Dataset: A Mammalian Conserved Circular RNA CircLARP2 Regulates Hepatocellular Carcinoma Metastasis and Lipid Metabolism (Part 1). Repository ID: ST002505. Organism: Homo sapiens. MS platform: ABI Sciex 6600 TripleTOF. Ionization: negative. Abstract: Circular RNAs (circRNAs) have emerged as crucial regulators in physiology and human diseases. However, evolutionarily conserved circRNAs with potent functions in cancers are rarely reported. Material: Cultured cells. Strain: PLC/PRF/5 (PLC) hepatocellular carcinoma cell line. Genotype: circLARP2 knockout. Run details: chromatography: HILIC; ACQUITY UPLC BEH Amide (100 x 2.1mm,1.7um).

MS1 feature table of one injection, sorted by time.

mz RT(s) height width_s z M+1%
116.928 17 1.2e4 10 - -
666.061 20 3.9e4 3 1 46
98.949 20 2.3e4 3 - -
489.275 21 4.3e4 3 - -
293.178 22 1.1e5 3 1 13
337.205 22 3.3e4 3 1 18
172.990 22 2.1e4 5 - -
201.022 22 1.6e4 3 1 10
321.207 22 1.1e4 4 - -
265.148 23 3.7e5 3 1 9
186.045 23 2.4e5 4 - -
465.304 23 6.9e4 4 1 26
309.173 23 5.3e4 3 1 14
473.281 24 9.7e4 3 1 27
188.044 24 5.4e4 3 1 16
353.198 24 4.5e4 3 - -
381.230 24 2.1e4 4 1 21
397.222 24 3.2e4 5 - -
371.057 24 2.5e4 5 1 28
252.073 24 1.6e4 3 - -
183.004 24 1.1e4 4 - -
339.199 26 3.3e5 3 1 16
325.183 26 2.9e5 3 1 15
126.904 26 4.0e4 3 - -
441.253 26 1.7e4 2 - -
485.279 26 1.3e4 3 1 23
311.166 26 2.1e5 3 1 14
297.152 26 5.4e4 3 1 10
212.002 26 1.1e4 3 - -
564.344 27 1.4e6 3 - -
566.351 27 6.6e4 3 - -
112.985 28 9.1e5 5 1 2
204.971 28 1.9e4 5 - -
154.973 28 1.1e4 5 - -
695.312 28 9.8e3 5 1 41
68.995 28 1.2e6 5 1 1
467.303 28 3.3e4 3 - -
248.959 28 2.9e4 5 - -
569.246 28 1.8e4 3 1 37
547.261 28 1.5e4 3 - -
